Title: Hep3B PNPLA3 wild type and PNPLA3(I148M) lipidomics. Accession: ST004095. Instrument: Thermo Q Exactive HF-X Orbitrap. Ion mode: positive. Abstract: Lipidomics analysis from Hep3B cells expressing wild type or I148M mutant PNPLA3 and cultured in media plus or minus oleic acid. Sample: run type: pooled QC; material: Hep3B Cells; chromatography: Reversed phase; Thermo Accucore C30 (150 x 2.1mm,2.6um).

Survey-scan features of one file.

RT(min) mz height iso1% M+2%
15.96 876.646 1.1e6 71 46
15.97 839.700 4.4e6 59 18
15.97 824.652 4.4e6 - -
15.97 838.630 2.6e6 50 -
15.97 794.171 6.7e5 - -
15.97 781.247 6.4e5 - -
15.99 920.637 6.6e5 56 -
15.99 861.682 6.0e5 - -
16.00 806.606 6.4e5 52 -
16.00 666.637 6.3e5 54 -
16.03 787.737 7.6e5 - -
16.03 615.580 7.5e5 - -
16.04 850.669 3.1e6 53 -
16.06 593.598 4.0e6 43 9
16.07 616.603 7.3e6 40 11
16.07 1339.883 4.6e6 95 34
16.07 1356.910 2.9e6 79 28
16.07 1361.865 1.6e6 74 40
16.07 672.568 1.0e6 40 -
16.09 678.651 2.2e6 37 -
16.09 792.637 1.0e6 - -
16.10 892.679 3.4e6 58 17
16.10 846.623 2.5e6 - -
16.10 468.390 8.1e5 - -
16.10 794.606 7.2e5 64 -
16.12 1152.798 3.8e6 67 28
16.12 810.683 3.5e6 60 20
16.12 832.664 2.5e6 49 17
16.12 716.620 7.1e5 - -
16.15 791.635 4.2e6 - -
16.15 690.603 1.2e6 61 19
16.15 695.558 1.1e6 55 -
16.16 1162.819 2.1e6 70 28
16.18 742.635 8.1e5 75 26
16.19 669.543 1.4e6 54 -
16.19 664.588 1.0e6 - -
16.19 811.665 6.0e5 - -
16.22 813.612 6.6e5 - -
16.24 819.688 1.2e6 64 19
16.25 792.672 3.8e6 72 22
16.27 797.626 2.5e6 59 -
16.27 766.655 2.4e6 64 18
16.27 630.579 2.3e6 45 13
16.27 771.610 1.5e6 63 24
16.27 660.629 9.2e5 46 -
16.27 682.612 8.5e5 - -
16.27 493.388 6.8e5 - -
16.27 652.634 6.4e5 35 -
16.28 980.278 6.8e6 94 92
16.28 590.587 2.3e6 - -
16.28 817.704 2.2e6 18 -
16.28 608.597 2.1e6 55 14
16.28 1008.290 9.5e5 80 46
16.28 740.639 8.7e5 41 -
16.28 813.596 6.9e5 - -
16.28 642.619 6.0e5 61 -
16.30 1007.290 8.6e5 - -
16.30 508.545 6.5e5 38 -
16.33 837.678 1.5e6 39 -
16.33 800.616 1.5e6 62 -
16.33 572.577 7.8e5 42 -
16.34 816.700 8.2e6 - -
16.34 716.619 1.1e6 - -
16.34 869.682 9.5e5 40 -
16.34 721.575 7.5e5 48 -
16.36 939.848 4.1e6 64 22
16.36 556.442 1.2e6 - -
16.36 540.447 1.2e6 - -
16.36 990.745 1.1e6 75 31
16.36 591.590 1.0e6 - -
16.37 684.612 1.3e6 - -
16.37 852.643 1.2e6 57 -
16.37 866.663 1.1e6 - -
16.37 956.876 9.4e5 59 -
16.37 868.724 6.5e5 - -
16.39 313.273 5.2e6 22 -
16.39 868.678 1.9e6 - -
16.39 815.637 1.1e6 - -
16.39 919.880 7.7e5 58 -
16.39 813.774 6.8e5 - -
16.39 794.640 6.1e5 - -
16.40 1294.112 7.4e6 91 36
16.40 1158.785 3.7e6 61 31
16.40 632.633 2.0e6 39 -
16.40 1118.792 1.6e6 80 26
16.40 1310.087 7.6e5 71 -
16.40 842.711 7.1e5 51 -
16.40 650.642 6.2e5 48 -
16.40 214.396 6.1e5 - -
16.42 1320.127 7.6e6 84 43
16.42 1153.830 6.4e6 68 33
16.42 1289.157 1.5e6 88 42
16.42 847.625 1.2e6 35 -
16.43 1315.172 2.3e6 85 40
16.43 649.577 1.9e6 42 -
16.43 693.614 1.5e6 30 -
16.43 1336.099 8.9e5 98 -
16.43 722.628 6.5e5 44 -
16.43 867.666 5.9e5 - -
16.45 648.628 2.8e6 45 -
16.45 832.622 1.8e6 58 -
16.45 1263.142 1.2e6 91 44
16.45 841.714 8.1e5 - -
16.46 1268.096 4.8e6 92 46
16.46 780.671 2.1e6 55 17
16.46 630.618 2.0e6 50 -
16.46 820.662 1.4e6 61 -
16.46 670.609 7.6e5 - -
16.48 616.603 8.0e6 47 16
16.48 798.682 6.7e6 51 13
16.48 579.535 5.4e6 38 -
16.48 1216.065 3.5e6 82 39
16.48 656.595 2.9e6 - -
16.48 635.501 2.7e6 37 13
16.48 1211.110 9.8e5 85 -
16.48 678.650 7.8e5 - -
16.49 605.550 6.1e6 41 10
16.49 1242.081 5.8e6 83 34
16.49 790.686 2.4e6 29 -
16.49 830.708 1.8e6 42 17
16.49 1237.125 1.3e6 75 39
16.49 854.707 6.5e5 56 -
16.50 661.517 5.2e6 39 14
16.50 965.864 7.8e5 64 -
16.50 623.561 6.3e5 - -
16.50 1258.056 6.0e5 94 -
16.55 732.590 7.2e5 48 -
16.57 826.631 1.3e6 53 21
16.58 692.618 1.3e6 50 -
16.58 697.574 1.1e6 46 -
16.60 758.606 2.0e6 51 -
16.60 602.585 6.3e5 - -
16.61 580.603 3.3e6 40 -
16.63 684.651 9.1e5 - -
16.64 264.268 1.3e6 - -
16.64 706.682 1.2e6 22 -
16.64 850.630 8.6e5 54 -
16.64 707.702 7.8e5 - -
16.66 1318.233 7.2e6 95 39
16.66 686.585 4.8e6 48 12
16.66 974.750 3.5e6 62 20
16.66 612.608 3.4e6 44 12
16.66 1296.252 3.2e6 86 39
16.66 654.613 1.8e6 43 -
16.66 676.671 1.5e6 59 -
16.66 246.101 1.3e6 - -
16.66 1302.243 1.3e6 84 35
16.66 708.705 6.2e5 - -
16.69 856.678 6.3e5 70 -
16.70 808.621 2.6e6 50 -
16.70 838.631 1.4e6 71 24
16.72 1011.917 2.7e6 75 33
16.72 989.862 1.9e6 74 24
16.72 1026.948 7.7e5 - -
16.72 986.917 6.7e5 - -
16.73 947.911 3.7e6 65 22
16.73 810.683 7.5e5 - -
16.76 823.667 1.9e6 46 -
16.79 838.712 2.4e6 55 18
16.79 860.694 9.1e5 42 -
16.81 628.600 2.4e6 54 -
16.81 650.657 1.7e6 46 12
16.82 660.569 1.7e6 45 14
16.82 1266.202 1.0e6 99 36
16.82 586.592 9.9e5 38 -
16.82 707.491 7.0e5 - -
16.82 634.613 6.8e5 53 -
16.84 666.652 4.5e6 44 10
16.84 674.645 1.4e6 47 -
16.84 656.635 9.3e5 43 -
16.84 714.689 6.2e5 56 -
16.84 697.662 6.1e5 54 -
16.85 696.626 1.0e6 40 -
16.85 671.559 6.4e5 37 -
16.87 723.602 4.5e6 - -
16.87 826.668 6.7e5 - -
16.88 729.660 2.6e6 - -
16.88 707.606 1.9e6 - -
16.88 1102.805 8.5e5 - -
16.90 1054.297 3.3e6 - -
16.90 739.572 6.0e5 - -
16.91 1055.298 3.7e6 89 60
16.91 850.629 8.4e5 82 -
16.93 636.629 1.2e6 - -
16.93 820.704 6.0e5 - -
16.93 1103.809 5.9e5 - -
16.95 662.645 7.2e5 - -
16.98 800.651 9.0e5 - -
16.99 708.609 1.1e6 - -
16.99 747.662 8.0e5 - -
16.99 751.564 7.7e5 45 -
17.01 794.687 7.7e6 53 15
17.01 834.679 7.4e6 54 16
17.01 876.647 3.9e6 55 27
17.06 692.666 7.7e6 43 13
17.06 612.608 1.2e6 50 -
17.06 654.638 1.0e6 49 -
17.06 706.682 6.1e5 - -
17.07 686.585 2.7e6 44 15
17.07 1318.233 2.5e6 90 49
17.08 383.331 8.9e5 - -
17.10 802.632 7.2e6 54 16
17.10 824.614 6.9e5 51 -
17.11 876.686 1.6e6 45 -
17.11 1028.916 9.4e5 - -
17.11 863.698 6.4e5 67 -
17.14 730.661 1.1e6 - -
17.16 1028.789 6.7e5 70 27
17.17 662.645 2.1e6 64 17
17.17 644.634 1.7e6 42 30
17.19 624.629 1.2e6 42 -
17.19 727.564 9.5e5 58 -
17.24 844.679 6.6e6 59 34
17.24 698.609 8.7e5 - -
17.24 874.628 6.3e5 - -
17.25 870.694 8.0e6 60 22
17.25 776.653 2.2e6 51 -
17.25 650.642 9.7e5 57 -
17.27 878.660 1.1e6 69 -
17.28 803.673 7.8e5 - -
17.30 984.905 4.8e6 78 -
17.30 1011.917 4.8e6 78 31
17.30 989.861 3.2e6 81 26
17.30 1026.946 1.4e6 - -
17.30 1025.933 1.1e6 - -
17.31 947.911 6.2e6 64 22
17.31 847.677 1.2e6 - -
17.31 874.656 8.9e5 55 -
17.31 725.610 8.6e5 34 -
17.31 384.325 7.9e5 - -
17.31 821.707 5.8e5 42 -
17.33 369.351 2.0e6 31 -
17.33 703.568 1.2e6 47 -
17.33 701.548 1.1e6 - -
17.33 668.655 8.5e5 43 -
17.33 696.593 8.4e5 53 -
17.33 822.548 6.6e5 - -
17.33 892.678 6.2e5 - -
17.34 1164.834 2.0e6 68 27
17.34 802.672 1.6e6 - -
17.34 642.616 9.2e5 - -
17.34 808.935 6.8e5 - -
17.36 620.633 4.0e6 39 11
17.36 852.684 3.5e6 51 19
17.36 905.670 7.1e5 59 -
17.36 797.690 6.7e5 - -
17.37 680.667 2.6e6 - -
17.37 920.708 9.3e5 66 -
17.39 878.699 8.0e5 - -
17.40 269.226 1.9e6 - -
17.40 828.646 1.4e6 61 18
17.40 674.582 1.3e6 45 -
17.40 624.628 7.9e5 40 -
17.42 1129.317 2.5e6 96 62
17.42 1128.315 2.1e6 - -
17.43 668.618 2.6e6 - -
17.43 818.662 1.3e6 - -
17.45 1283.157 7.3e6 88 44
17.45 694.634 5.1e6 50 15
17.45 699.589 3.7e6 - -
17.45 1310.168 2.4e6 90 42
17.45 673.574 1.7e6 - -
17.45 1288.112 1.7e6 88 45
17.45 395.352 1.2e6 30 -
17.45 715.562 1.2e6 - -
17.45 339.289 1.1e6 - -
17.45 1325.196 8.0e5 67 30
17.46 1246.162 2.4e6 87 49
17.46 600.608 9.3e5 53 -
17.46 834.717 7.8e5 69 -
17.48 383.331 6.4e5 - -
17.48 720.651 6.2e5 44 -
17.49 826.713 9.3e5 - -
17.49 860.734 8.1e5 74 -
17.49 865.689 7.8e5 47 -
17.51 995.911 7.9e5 72 22
17.51 724.659 6.9e5 - -
17.51 887.747 6.0e5 - -
17.52 819.666 6.8e5 - -
17.54 656.632 1.9e6 56 -
17.54 678.687 1.1e6 49 -
17.54 810.718 6.2e5 59 -
17.57 647.559 1.4e6 48 -
17.57 642.603 9.0e5 42 -
17.58 673.574 1.3e6 52 -
17.58 662.645 1.2e6 - -
17.58 644.634 1.0e6 - -
17.60 816.651 1.3e6 57 -
17.60 894.692 1.2e6 53 -
17.60 854.659 1.2e6 56 -
17.63 786.638 5.9e5 - -
17.64 676.660 6.4e6 53 12
17.64 698.642 5.0e6 51 14
17.64 658.650 4.6e6 53 17
17.64 822.674 2.8e6 53 -
17.64 720.698 1.0e6 53 -
17.67 608.634 7.1e6 43 11
17.67 630.616 1.2e6 54 -
17.69 745.657 6.1e6 49 -
17.69 652.674 7.6e5 48 -
17.72 638.647 6.2e5 52 -
17.78 1030.805 1.3e6 71 26
17.81 1056.820 3.2e6 68 24
17.81 603.534 1.1e6 36 19
17.83 383.331 1.0e6 - -
17.83 696.593 6.3e5 69 -
17.83 912.766 6.1e5 85 -
17.84 862.749 2.4e6 69 -
17.84 656.629 2.3e6 39 -
17.84 836.733 2.0e6 57 26
17.84 678.687 1.9e6 45 -
17.84 1202.335 1.7e6 113 -
17.84 856.678 1.4e6 65 -
17.84 867.704 1.2e6 55 -
17.84 577.519 1.0e6 - -
17.84 1306.271 8.2e5 84 -
17.86 1322.264 3.6e6 91 48
17.86 688.601 3.0e6 49 17
17.86 614.623 2.5e6 46 19
17.86 1300.282 2.2e6 93 -
17.86 830.719 2.1e6 - -
17.86 264.268 1.1e6 - -
17.86 708.697 1.1e6 - -
17.87 840.729 3.4e6 - -
17.87 822.718 9.6e5 50 -
17.90 829.717 3.7e6 - -
17.92 834.719 5.9e5 62 -
17.93 735.570 1.4e6 51 20
17.93 217.105 8.3e5 - -
17.93 831.722 6.2e5 - -
17.95 699.603 3.4e6 - -
17.95 721.580 7.1e5 56 -
18.00 838.691 1.1e6 - -
18.00 869.720 7.8e5 - -
18.03 852.645 7.2e5 57 -
18.04 676.660 1.0e6 45 -
18.04 658.649 7.0e5 44 -
18.04 698.643 5.9e5 59 30
18.06 271.151 1.3e6 - -
18.06 760.692 9.0e5 - -
18.07 995.911 1.4e6 69 28
18.07 664.663 7.3e5 - -
18.07 646.652 6.3e5 - -
18.12 854.700 7.6e5 62 29
18.12 914.724 7.6e5 57 -
18.12 796.699 7.3e5 50 -
18.14 795.629 7.6e6 56 17
18.14 839.664 4.7e6 60 17
18.14 817.610 4.1e6 63 16
18.14 622.650 2.1e6 42 -
18.14 652.660 1.8e6 39 -
18.14 711.569 1.6e6 49 -
18.14 833.584 1.3e6 54 -
18.14 868.677 1.2e6 - -
18.14 370.355 8.0e5 - -
18.14 1362.944 7.9e5 81 36
18.15 671.576 6.7e5 52 -
18.15 706.613 6.0e5 - -
18.17 890.780 6.0e6 73 -
18.17 895.736 3.2e6 63 -
18.17 917.794 2.1e6 64 -
18.17 940.739 2.0e6 71 26
18.17 855.744 9.9e5 50 -
18.17 1438.975 8.2e5 - -
18.17 911.707 7.9e5 68 -
18.17 573.487 7.1e5 43 -
18.18 864.765 4.7e6 56 -
18.18 869.721 2.5e6 56 -
18.20 1388.960 3.3e6 88 44
18.20 1276.354 2.0e6 103 -
18.20 864.708 1.8e6 65 27
18.20 838.749 1.2e6 56 -
18.20 843.705 6.5e5 - -
18.22 1439.978 8.4e5 - -
18.22 1371.933 6.1e5 68 43
18.22 793.633 6.1e5 62 -
18.23 788.676 2.0e6 53 21
18.23 945.751 8.0e5 54 -
18.23 762.661 7.8e5 55 -
18.23 681.595 7.0e5 32 -
18.25 969.753 8.5e5 61 -
18.26 964.797 1.7e6 84 -
18.26 938.781 1.5e6 75 -
18.26 940.795 1.4e6 - -
18.26 943.738 7.2e5 76 -
18.28 1419.928 9.7e5 98 50
18.28 912.766 7.1e5 - -
18.29 664.662 2.9e6 - -
18.29 646.650 2.3e6 54 29
18.29 1464.991 1.7e6 94 -
18.29 888.765 1.3e6 73 -
18.29 1397.949 1.3e6 86 39
18.31 712.645 3.4e6 52 15
18.31 696.650 2.5e6 54 16
18.31 759.592 7.4e5 - -
18.31 688.633 7.0e5 - -
18.31 661.612 6.1e5 - -
18.32 738.661 8.0e6 53 16
18.32 722.666 6.1e6 47 13
18.32 727.621 2.6e6 47 -
